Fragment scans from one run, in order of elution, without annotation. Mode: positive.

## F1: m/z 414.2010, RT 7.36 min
105.071 -- 31,
161.134 -- 33,
162.055 -- 29,
164.071 -- 28,
190.086 -- 36,
208.098 -- 16,
282.186 -- 100,
283.190 -- 16,
296.201 -- 25,
324.196 -- 26

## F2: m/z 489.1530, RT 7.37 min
149.024 -- 39,
189.055 -- 31,
207.066 -- 98,
247.097 -- 10,
265.108 -- 100,
266.111 -- 8,
297.042 -- 25,
355.083 -- 54,
356.088 -- 11,
471.166 -- 8

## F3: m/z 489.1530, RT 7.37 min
149.025 -- 50,
189.055 -- 27,
207.066 -- 100,
247.099 -- 9,
265.108 -- 100,
266.109 -- 11,
297.039 -- 21,
355.083 -- 64,
413.128 -- 17,
471.169 -- 10

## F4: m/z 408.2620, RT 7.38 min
69.075 -- 5,
83.090 -- 6,
112.113 -- 100,
113.113 -- 7,
165.104 -- 6,
179.045 -- 5,
211.113 -- 52,
211.125 -- 7,
251.175 -- 5,
408.264 -- 5

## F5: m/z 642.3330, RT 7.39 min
130.086 -- 71,
342.135 -- 66,
388.183 -- 72,
407.724 -- 70,
433.022 -- 87,
521.157 -- 79,
542.305 -- 100,
569.181 -- 68,
585.244 -- 67,
596.240 -- 82

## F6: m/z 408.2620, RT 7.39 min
59.048 -- 11,
112.112 -- 100,
114.095 -- 13,
117.092 -- 14,
182.036 -- 10,
205.102 -- 15,
211.112 -- 31,
317.208 -- 9,
317.749 -- 11,
349.253 -- 11

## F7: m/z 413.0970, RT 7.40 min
149.024 -- 68,
189.055 -- 44,
207.067 -- 18,
297.039 -- 100,
298.041 -- 11,
355.080 -- 28,
356.088 -- 6

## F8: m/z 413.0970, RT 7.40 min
149.024 -- 59,
189.054 -- 33,
207.064 -- 10,
297.040 -- 100,
298.045 -- 11,
355.082 -- 26

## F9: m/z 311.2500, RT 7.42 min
70.064 -- 100,
70.070 -- 58,
81.041 -- 13,
112.085 -- 36,
112.092 -- 40,
113.091 -- 13,
121.098 -- 15,
189.003 -- 29,
204.970 -- 13,
209.123 -- 15

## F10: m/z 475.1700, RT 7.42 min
121.031 -- 12,
144.057 -- 10,
149.023 -- 9,
229.145 -- 27,
251.127 -- 45,
251.139 -- 18,
265.108 -- 100,
266.145 -- 9,
434.186 -- 13,
435.216 -- 18

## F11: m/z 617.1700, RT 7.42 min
212.104 -- 14,
215.093 -- 15,
255.082 -- 14,
265.111 -- 35,
295.187 -- 13,
394.209 -- 10,
403.101 -- 100,
421.150 -- 13,
453.112 -- 18,
512.793 -- 11

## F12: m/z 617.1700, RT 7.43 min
133.093 -- 36,
207.068 -- 22,
215.088 -- 51,
265.112 -- 18,
403.103 -- 100,
404.103 -- 28,
421.143 -- 23,
524.552 -- 19,
549.362 -- 16,
599.310 -- 24

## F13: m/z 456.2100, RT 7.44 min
142.047 -- 100,
210.190 -- 11,
258.155 -- 11,
311.199 -- 62,
312.206 -- 28,
355.185 -- 14,
368.407 -- 11,
394.233 -- 38,
394.253 -- 22,
438.222 -- 60

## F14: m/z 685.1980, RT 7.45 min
161.100 -- 31,
215.094 -- 33,
265.106 -- 100,
266.111 -- 34,
335.206 -- 30,
461.156 -- 96,
471.166 -- 72,
493.140 -- 42,
581.221 -- 38,
605.322 -- 33

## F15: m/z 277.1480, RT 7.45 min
79.054 -- 27,
91.063 -- 26,
123.006 -- 33,
123.083 -- 31,
129.074 -- 27,
133.098 -- 40,
186.118 -- 45,
201.042 -- 77,
201.054 -- 100,
232.144 -- 36

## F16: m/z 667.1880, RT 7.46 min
149.025 -- 35,
207.067 -- 40,
207.074 -- 34,
215.095 -- 34,
265.107 -- 100,
265.125 -- 21,
266.109 -- 37,
322.191 -- 18,
416.304 -- 43,
574.776 -- 22

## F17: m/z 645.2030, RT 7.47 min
157.052 -- 68,
207.064 -- 47,
265.103 -- 71,
265.117 -- 44,
355.092 -- 100,
413.122 -- 78,
413.144 -- 52,
439.103 -- 49,
497.150 -- 52,
627.204 -- 55

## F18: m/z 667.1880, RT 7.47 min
149.022 -- 23,
180.037 -- 23,
265.106 -- 100,
305.148 -- 21,
493.143 -- 26,
506.289 -- 48,
571.313 -- 28,
592.793 -- 25,
650.352 -- 17,
659.368 -- 20

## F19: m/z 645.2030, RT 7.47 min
149.027 -- 25,
207.063 -- 26,
215.094 -- 35,
265.109 -- 100,
349.829 -- 21,
353.126 -- 24,
472.179 -- 22,
514.021 -- 20,
627.201 -- 21,
627.230 -- 27

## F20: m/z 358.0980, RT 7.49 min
172.082 -- 100,
173.069 -- 27,
187.014 -- 30,
204.184 -- 38,
233.123 -- 75,
263.210 -- 27,
271.176 -- 84,
297.120 -- 32,
301.032 -- 28,
341.201 -- 28

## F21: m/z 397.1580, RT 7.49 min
110.034 -- 100,
110.041 -- 25,
123.044 -- 66,
209.077 -- 41,
210.092 -- 49,
211.096 -- 43,
269.199 -- 23,
356.162 -- 22,
356.190 -- 33,
357.222 -- 26

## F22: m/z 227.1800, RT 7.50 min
91.054 -- 46,
105.076 -- 40,
131.053 -- 38,
153.069 -- 56,
171.087 -- 50,
172.081 -- 78,
185.103 -- 63,
197.091 -- 46,
209.104 -- 66,
213.063 -- 100

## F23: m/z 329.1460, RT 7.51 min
98.989 -- 14,
171.088 -- 13,
175.078 -- 16,
189.095 -- 100,
223.117 -- 12,
227.111 -- 11,
229.093 -- 11,
265.159 -- 74,
267.180 -- 17,
283.170 -- 48

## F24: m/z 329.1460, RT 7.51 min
98.985 -- 11,
171.086 -- 12,
175.079 -- 28,
189.093 -- 100,
227.105 -- 20,
265.158 -- 80,
265.173 -- 13,
266.164 -- 18,
283.166 -- 49,
283.185 -- 12

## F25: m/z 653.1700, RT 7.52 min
207.074 -- 70,
251.090 -- 71,
265.102 -- 100,
281.159 -- 73,
407.254 -- 71,
421.134 -- 56,
439.100 -- 86,
453.116 -- 55,
493.238 -- 73,
566.187 -- 55

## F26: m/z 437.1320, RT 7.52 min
197.046 -- 19,
212.146 -- 12,
230.064 -- 11,
279.173 -- 11,
337.171 -- 43,
338.168 -- 85,
339.172 -- 19,
351.102 -- 13,
394.197 -- 100,
419.263 -- 14

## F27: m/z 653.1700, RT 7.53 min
207.067 -- 26,
251.089 -- 43,
251.108 -- 67,
387.166 -- 27,
439.103 -- 100,
439.128 -- 58,
440.105 -- 37,
567.270 -- 33,
595.154 -- 29,
639.342 -- 43

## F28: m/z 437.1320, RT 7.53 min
169.140 -- 8,
197.039 -- 14,
197.052 -- 25,
211.121 -- 7,
278.126 -- 9,
337.147 -- 13,
337.167 -- 15,
338.164 -- 31,
338.178 -- 26,
394.202 -- 100

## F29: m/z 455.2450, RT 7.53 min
100.118 -- 34,
204.981 -- 30,
272.169 -- 41,
273.952 -- 38,
280.094 -- 28,
301.161 -- 31,
311.202 -- 34,
335.164 -- 37,
368.144 -- 28,
455.250 -- 100

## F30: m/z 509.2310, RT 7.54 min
219.135 -- 46,
249.082 -- 36,
265.109 -- 100,
447.316 -- 46,
453.111 -- 44,
458.011 -- 38,
466.283 -- 51,
468.221 -- 66,
469.171 -- 70,
492.172 -- 40

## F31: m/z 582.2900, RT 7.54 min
89.048 -- 54,
103.093 -- 59,
229.044 -- 52,
265.116 -- 76,
395.213 -- 61,
409.213 -- 49,
413.842 -- 54,
414.292 -- 51,
490.146 -- 100,
543.152 -- 74

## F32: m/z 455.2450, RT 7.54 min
142.122 -- 62,
149.026 -- 95,
207.066 -- 63,
235.009 -- 58,
311.204 -- 100,
340.274 -- 72,
376.219 -- 69,
433.770 -- 68,
438.234 -- 70,
438.249 -- 86

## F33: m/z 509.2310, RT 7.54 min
229.051 -- 100,
238.062 -- 53,
253.131 -- 43,
263.098 -- 44,
296.099 -- 78,
391.250 -- 41,
401.200 -- 60,
409.210 -- 45,
491.319 -- 70,
492.289 -- 54

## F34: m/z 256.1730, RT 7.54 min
91.057 -- 20,
100.940 -- 19,
156.090 -- 25,
157.097 -- 33,
171.115 -- 22,
185.121 -- 100,
198.143 -- 23,
199.147 -- 42,
202.082 -- 24,
227.171 -- 21

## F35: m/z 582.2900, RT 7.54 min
207.076 -- 65,
265.110 -- 53,
304.162 -- 100,
323.247 -- 65,
395.204 -- 56,
437.206 -- 46,
484.272 -- 75,
553.798 -- 45,
573.310 -- 89,
577.007 -- 49

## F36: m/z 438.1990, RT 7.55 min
192.030 -- 5,
394.199 -- 100,
395.206 -- 21

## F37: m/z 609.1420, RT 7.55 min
229.048 -- 100,
230.049 -- 4,
297.045 -- 5,
355.078 -- 16,
355.101 -- 5,
403.094 -- 5,
413.111 -- 17,
413.126 -- 42,
435.103 -- 25,
579.811 -- 6

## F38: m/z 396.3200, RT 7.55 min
90.067 -- 12,
123.121 -- 13,
140.108 -- 38,
166.121 -- 10,
188.109 -- 14,
201.174 -- 10,
232.109 -- 13,
240.196 -- 100,
240.205 -- 74,
310.205 -- 11

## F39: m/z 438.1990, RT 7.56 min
394.199 -- 100,
395.203 -- 15

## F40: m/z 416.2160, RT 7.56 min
84.048 -- 29,
147.086 -- 33,
152.034 -- 100,
156.064 -- 29,
159.119 -- 33,
161.133 -- 44,
170.047 -- 50,
173.132 -- 43,
229.196 -- 55,
354.208 -- 29

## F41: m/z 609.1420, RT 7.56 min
99.017 -- 8,
149.025 -- 7,
207.066 -- 15,
229.047 -- 100,
280.133 -- 7,
355.093 -- 19,
413.123 -- 73,
414.123 -- 18,
435.103 -- 32,
436.100 -- 8

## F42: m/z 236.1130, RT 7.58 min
113.954 -- 6,
119.081 -- 5,
165.079 -- 4,
205.085 -- 4,
206.096 -- 4,
220.100 -- 5,
220.110 -- 7,
221.123 -- 100,
222.115 -- 4,
222.124 -- 7

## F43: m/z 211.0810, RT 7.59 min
142.089 -- 18,
153.073 -- 57,
154.077 -- 29,
155.083 -- 26,
166.080 -- 13,
167.087 -- 20,
168.091 -- 47,
168.101 -- 48,
195.083 -- 13,
196.091 -- 100

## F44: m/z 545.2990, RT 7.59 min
182.066 -- 7,
228.067 -- 4,
265.111 -- 6,
355.071 -- 5,
380.229 -- 6,
399.229 -- 6,
426.265 -- 100,
427.271 -- 9,
431.196 -- 4,
486.267 -- 5

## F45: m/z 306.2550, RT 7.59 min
108.048 -- 46,
125.104 -- 91,
125.111 -- 100,
142.137 -- 63,
160.110 -- 59,
178.121 -- 66,
185.143 -- 52,
187.089 -- 62,
188.104 -- 95,
188.114 -- 64

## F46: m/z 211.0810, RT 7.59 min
141.076 -- 13,
152.062 -- 14,
153.066 -- 35,
153.075 -- 20,
155.100 -- 14,
168.088 -- 13,
169.102 -- 23,
181.064 -- 16,
193.102 -- 15,
196.091 -- 100

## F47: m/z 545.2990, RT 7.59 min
193.088 -- 18,
315.164 -- 19,
351.120 -- 20,
426.261 -- 100,
426.278 -- 61,
427.257 -- 24,
427.272 -- 70,
463.302 -- 16,
509.282 -- 27,
545.291 -- 50

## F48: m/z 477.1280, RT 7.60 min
97.072 -- 7,
228.134 -- 6,
266.117 -- 8,
322.238 -- 6,
329.138 -- 100,
330.149 -- 30,
354.314 -- 6,
436.216 -- 6,
437.193 -- 16,
449.231 -- 8

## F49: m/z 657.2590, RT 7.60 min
149.029 -- 6,
208.076 -- 5,
355.216 -- 4,
485.202 -- 4,
541.310 -- 4,
571.239 -- 4,
582.265 -- 8,
616.413 -- 5,
641.392 -- 6,
657.266 -- 100

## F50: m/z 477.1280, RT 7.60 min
189.023 -- 8,
329.137 -- 100,
329.149 -- 36,
330.141 -- 31,
361.032 -- 9,
363.154 -- 10,
377.136 -- 9,
388.700 -- 9,
434.204 -- 10,
437.192 -- 51

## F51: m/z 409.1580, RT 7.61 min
134.073 -- 35,
201.130 -- 42,
287.199 -- 37,
308.269 -- 48,
335.166 -- 45,
368.180 -- 55,
369.184 -- 100,
373.221 -- 45,
374.227 -- 33,
392.279 -- 51

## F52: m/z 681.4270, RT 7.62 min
133.096 -- 83,
265.112 -- 80,
301.151 -- 56,
332.085 -- 58,
427.280 -- 51,
561.776 -- 100,
576.713 -- 58,
598.309 -- 100,
660.191 -- 64,
664.365 -- 76

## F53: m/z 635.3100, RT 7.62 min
161.097 -- 75,
297.055 -- 100,
307.241 -- 63,
322.252 -- 75,
349.180 -- 79,
414.979 -- 63,
534.277 -- 69,
545.043 -- 88,
589.180 -- 71,
590.401 -- 100

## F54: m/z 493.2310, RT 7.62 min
113.068 -- 20,
131.089 -- 27,
156.118 -- 21,
188.160 -- 36,
297.040 -- 22,
385.199 -- 100,
386.201 -- 27,
412.053 -- 23,
449.309 -- 22,
485.280 -- 38

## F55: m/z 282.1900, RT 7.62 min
121.102 -- 78,
131.091 -- 87,
134.098 -- 93,
155.084 -- 70,
189.092 -- 100,
210.130 -- 79,
218.177 -- 75,
238.060 -- 99,
238.161 -- 92,
253.187 -- 83

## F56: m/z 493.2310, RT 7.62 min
87.048 -- 15,
211.114 -- 37,
236.936 -- 16,
291.103 -- 31,
302.199 -- 12,
339.180 -- 12,
385.193 -- 50,
385.209 -- 100,
411.179 -- 25,
475.333 -- 17

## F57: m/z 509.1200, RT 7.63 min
263.089 -- 12,
263.100 -- 25,
265.106 -- 100,
265.121 -- 21,
266.110 -- 10,
266.119 -- 10,
276.155 -- 13,
306.999 -- 11,
376.300 -- 12,
389.193 -- 10

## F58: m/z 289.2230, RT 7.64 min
105.068 -- 80,
107.088 -- 82,
119.087 -- 82,
119.093 -- 83,
121.102 -- 73,
148.121 -- 73,
149.132 -- 72,
189.179 -- 100,
201.163 -- 72,
207.202 -- 82

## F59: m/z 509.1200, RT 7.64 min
149.067 -- 8,
207.067 -- 20,
213.131 -- 11,
263.093 -- 46,
265.109 -- 100,
266.110 -- 11,
359.195 -- 16,
410.140 -- 9,
468.236 -- 11,
492.396 -- 11

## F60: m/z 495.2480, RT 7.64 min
149.030 -- 17,
265.110 -- 17,
306.157 -- 19,
313.218 -- 17,
386.270 -- 20,
387.217 -- 100,
388.232 -- 17,
394.180 -- 24,
414.143 -- 17,
459.186 -- 21

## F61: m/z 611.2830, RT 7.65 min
148.055 -- 49,
265.108 -- 100,
266.102 -- 61,
296.154 -- 50,
340.108 -- 56,
362.697 -- 88,
412.230 -- 61,
424.220 -- 66,
466.217 -- 48,
472.174 -- 65

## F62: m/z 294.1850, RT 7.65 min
109.105 -- 29,
155.093 -- 26,
161.144 -- 100,
171.050 -- 28,
173.037 -- 33,
174.130 -- 29,
210.128 -- 28,
233.153 -- 34,
236.147 -- 42,
294.181 -- 50

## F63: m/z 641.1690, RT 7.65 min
207.068 -- 9,
229.049 -- 100,
229.074 -- 18,
230.054 -- 9,
355.086 -- 4,
413.124 -- 10,
435.101 -- 13,
435.119 -- 11

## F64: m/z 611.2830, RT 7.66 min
207.074 -- 46,
208.071 -- 48,
265.106 -- 100,
437.131 -- 45,
440.209 -- 50,
453.118 -- 95,
503.199 -- 88,
548.216 -- 43,
553.126 -- 43,
581.830 -- 51

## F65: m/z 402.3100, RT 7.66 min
112.112 -- 55,
142.124 -- 100,
145.072 -- 22,
189.168 -- 26,
201.171 -- 20,
243.210 -- 22,
302.248 -- 50,
384.323 -- 91,
384.346 -- 28,
385.331 -- 46

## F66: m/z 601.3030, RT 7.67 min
133.084 -- 21,
149.026 -- 18,
171.044 -- 24,
207.067 -- 38,
211.116 -- 18,
229.048 -- 100,
229.063 -- 33,
413.138 -- 36,
421.674 -- 32,
592.304 -- 19

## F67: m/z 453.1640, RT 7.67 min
100.115 -- 82,
119.053 -- 59,
185.147 -- 55,
193.163 -- 49,
247.097 -- 51,
295.166 -- 48,
392.224 -- 47,
394.711 -- 55,
400.177 -- 100,
409.163 -- 63

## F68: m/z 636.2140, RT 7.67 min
149.025 -- 5,
207.063 -- 7,
207.073 -- 8,
355.093 -- 5,
413.125 -- 100,
414.129 -- 12

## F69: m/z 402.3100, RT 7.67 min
112.113 -- 99,
137.134 -- 51,
142.120 -- 100,
142.127 -- 73,
243.208 -- 75,
284.251 -- 56,
302.246 -- 47,
302.257 -- 75,
384.320 -- 91,
384.335 -- 59

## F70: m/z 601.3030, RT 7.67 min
117.101 -- 11,
149.022 -- 19,
174.932 -- 19,
207.070 -- 34,
229.047 -- 100,
294.216 -- 14,
355.081 -- 22,
413.128 -- 42,
435.121 -- 13,
513.140 -- 17

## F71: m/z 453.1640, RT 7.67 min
142.056 -- 39,
149.022 -- 28,
181.105 -- 33,
207.072 -- 62,
287.155 -- 31,
399.181 -- 33,
413.231 -- 100,
435.254 -- 36,
436.207 -- 33,
436.283 -- 29

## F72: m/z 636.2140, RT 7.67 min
207.068 -- 15,
208.077 -- 5,
355.083 -- 15,
413.123 -- 100,
414.132 -- 13

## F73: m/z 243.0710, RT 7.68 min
77.040 -- 19,
91.053 -- 5,
105.035 -- 100,
106.042 -- 7,
128.063 -- 6,
143.085 -- 6,
154.077 -- 4,
169.099 -- 5,
173.059 -- 11,
179.085 -- 7

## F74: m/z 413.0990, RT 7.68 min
149.024 -- 79,
189.057 -- 48,
207.067 -- 13,
207.075 -- 15,
208.076 -- 24,
297.042 -- 100,
297.064 -- 11,
298.046 -- 41,
355.086 -- 31,
396.347 -- 8

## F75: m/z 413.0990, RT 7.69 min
149.025 -- 100,
189.055 -- 42,
207.059 -- 8,
207.068 -- 8,
208.069 -- 15,
297.038 -- 89,
297.051 -- 30,
305.192 -- 10,
355.090 -- 26,
356.094 -- 15

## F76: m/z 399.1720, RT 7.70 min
181.089 -- 12,
225.070 -- 10,
281.133 -- 15,
281.144 -- 12,
283.105 -- 13,
283.118 -- 100,
297.129 -- 19,
327.144 -- 23,
328.142 -- 11,
343.141 -- 58

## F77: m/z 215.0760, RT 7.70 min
91.054 -- 26,
105.034 -- 28,
128.064 -- 64,
129.071 -- 25,
141.071 -- 100,
142.074 -- 19,
153.069 -- 20,
154.078 -- 97,
155.089 -- 15,
169.102 -- 29

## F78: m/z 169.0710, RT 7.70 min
110.018 -- 4,
115.056 -- 30,
127.053 -- 6,
128.062 -- 25,
129.070 -- 8,
141.071 -- 47,
152.064 -- 25,
153.072 -- 100,
154.078 -- 48,
155.083 -- 6

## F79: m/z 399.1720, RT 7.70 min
281.140 -- 23,
283.117 -- 100,
297.134 -- 17,
297.146 -- 16,
308.021 -- 14,
327.144 -- 48,
343.132 -- 96,
343.153 -- 32,
359.209 -- 11,
399.175 -- 17

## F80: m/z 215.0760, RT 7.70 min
91.060 -- 20,
105.033 -- 19,
115.056 -- 21,
128.064 -- 54,
129.070 -- 27,
141.070 -- 100,
142.076 -- 17,
153.071 -- 23,
154.077 -- 94,
169.102 -- 33

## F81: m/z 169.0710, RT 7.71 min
91.052 -- 4,
91.059 -- 4,
115.051 -- 18,
115.059 -- 17,
128.064 -- 34,
141.070 -- 56,
152.062 -- 29,
153.070 -- 100,
154.078 -- 67

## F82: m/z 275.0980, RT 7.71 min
77.040 -- 11,
105.034 -- 100,
106.039 -- 5,
137.060 -- 21,
143.087 -- 4,
169.102 -- 9,
197.098 -- 4

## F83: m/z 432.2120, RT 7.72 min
120.069 -- 23,
225.166 -- 13,
249.169 -- 18,
267.176 -- 54,
285.186 -- 100,
286.198 -- 14,
368.224 -- 13,
391.106 -- 24,
396.219 -- 13,
414.228 -- 49

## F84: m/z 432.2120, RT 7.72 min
120.067 -- 33,
209.134 -- 27,
249.165 -- 37,
267.174 -- 51,
267.190 -- 19,
285.186 -- 100,
286.194 -- 33,
313.181 -- 23,
391.110 -- 52,
414.230 -- 95

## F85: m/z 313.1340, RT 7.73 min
211.090 -- 44,
211.101 -- 48,
215.105 -- 51,
217.122 -- 46,
225.172 -- 64,
227.108 -- 100,
243.102 -- 53,
253.139 -- 85,
254.152 -- 58,
281.138 -- 45

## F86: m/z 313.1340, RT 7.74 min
107.072 -- 19,
193.104 -- 19,
209.095 -- 36,
209.105 -- 19,
215.100 -- 26,
215.115 -- 25,
227.106 -- 100,
227.118 -- 38,
228.110 -- 29,
257.126 -- 14

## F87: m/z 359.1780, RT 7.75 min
129.019 -- 66,
139.003 -- 100,
140.005 -- 13,
157.013 -- 7,
157.020 -- 7,
159.081 -- 5,
185.082 -- 7,
197.086 -- 6,
274.170 -- 5,
300.984 -- 7

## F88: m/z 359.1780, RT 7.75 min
111.006 -- 29,
111.011 -- 9,
129.019 -- 43,
129.025 -- 12,
135.128 -- 9,
139.004 -- 100,
145.104 -- 7,
157.011 -- 24,
183.130 -- 10,
319.180 -- 12

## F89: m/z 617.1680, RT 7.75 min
98.071 -- 8,
128.116 -- 18,
207.064 -- 17,
247.103 -- 15,
403.104 -- 100,
403.119 -- 33,
421.150 -- 34,
443.135 -- 10,
455.311 -- 9,
601.190 -- 9

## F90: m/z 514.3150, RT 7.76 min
152.107 -- 100,
213.101 -- 11,
252.198 -- 84,
253.196 -- 12,
253.214 -- 8,
270.218 -- 9,
327.124 -- 8,
414.250 -- 8,
496.321 -- 13,
496.341 -- 21

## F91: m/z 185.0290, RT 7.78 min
91.051 -- 5,
127.054 -- 42,
127.061 -- 8,
128.064 -- 100,
129.069 -- 33,
130.070 -- 6,
131.050 -- 9,
157.067 -- 30,
158.071 -- 5

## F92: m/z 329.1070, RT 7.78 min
81.076 -- 27,
95.087 -- 99,
121.108 -- 30,
123.117 -- 57,
139.120 -- 30,
160.013 -- 31,
163.079 -- 37,
163.114 -- 26,
189.087 -- 36,
267.178 -- 100

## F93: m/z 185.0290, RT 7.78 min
91.055 -- 11,
115.055 -- 8,
127.053 -- 16,
127.061 -- 10,
128.065 -- 100,
129.069 -- 36,
130.082 -- 7,
157.067 -- 42,
165.077 -- 6,
170.107 -- 10

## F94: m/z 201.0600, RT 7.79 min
91.056 -- 23,
115.055 -- 51,
127.054 -- 27,
128.063 -- 54,
129.064 -- 24,
129.071 -- 56,
142.080 -- 22,
153.072 -- 88,
154.078 -- 59,
155.086 -- 100

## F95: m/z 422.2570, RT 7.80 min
149.026 -- 19,
182.007 -- 10,
193.052 -- 22,
209.094 -- 7,
256.262 -- 100,
265.166 -- 11,
274.278 -- 14,
283.175 -- 8,
346.200 -- 8,
377.161 -- 7

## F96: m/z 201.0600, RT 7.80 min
91.055 -- 19,
115.056 -- 42,
128.062 -- 58,
128.069 -- 22,
129.071 -- 95,
141.070 -- 19,
142.080 -- 35,
153.070 -- 82,
154.077 -- 42,
155.086 -- 100

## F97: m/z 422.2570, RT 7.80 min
70.071 -- 13,
99.089 -- 10,
156.102 -- 7,
167.106 -- 7,
251.137 -- 7,
256.267 -- 100,
257.266 -- 17,
274.281 -- 12,
305.178 -- 10,
383.127 -- 6

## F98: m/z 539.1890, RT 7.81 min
195.059 -- 9,
195.071 -- 9,
281.100 -- 100,
282.104 -- 5,
367.137 -- 86,
368.135 -- 7,
453.173 -- 59,
454.183 -- 8

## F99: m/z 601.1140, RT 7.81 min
207.069 -- 11,
229.047 -- 35,
329.135 -- 5,
355.080 -- 5,
395.078 -- 9,
413.126 -- 21,
435.104 -- 10,
453.116 -- 100,
454.122 -- 22

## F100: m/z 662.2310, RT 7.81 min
149.023 -- 4,
149.028 -- 10,
157.051 -- 6,
207.066 -- 34,
215.093 -- 100,
216.094 -- 5,
265.108 -- 76,
266.116 -- 9,
421.154 -- 12

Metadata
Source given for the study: cover crops
Preparation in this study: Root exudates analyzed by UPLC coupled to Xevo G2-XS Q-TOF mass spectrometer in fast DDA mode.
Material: root exudate
Study: CoverCrop RootExudates LCMS/MS DDA
Tags: cover crops
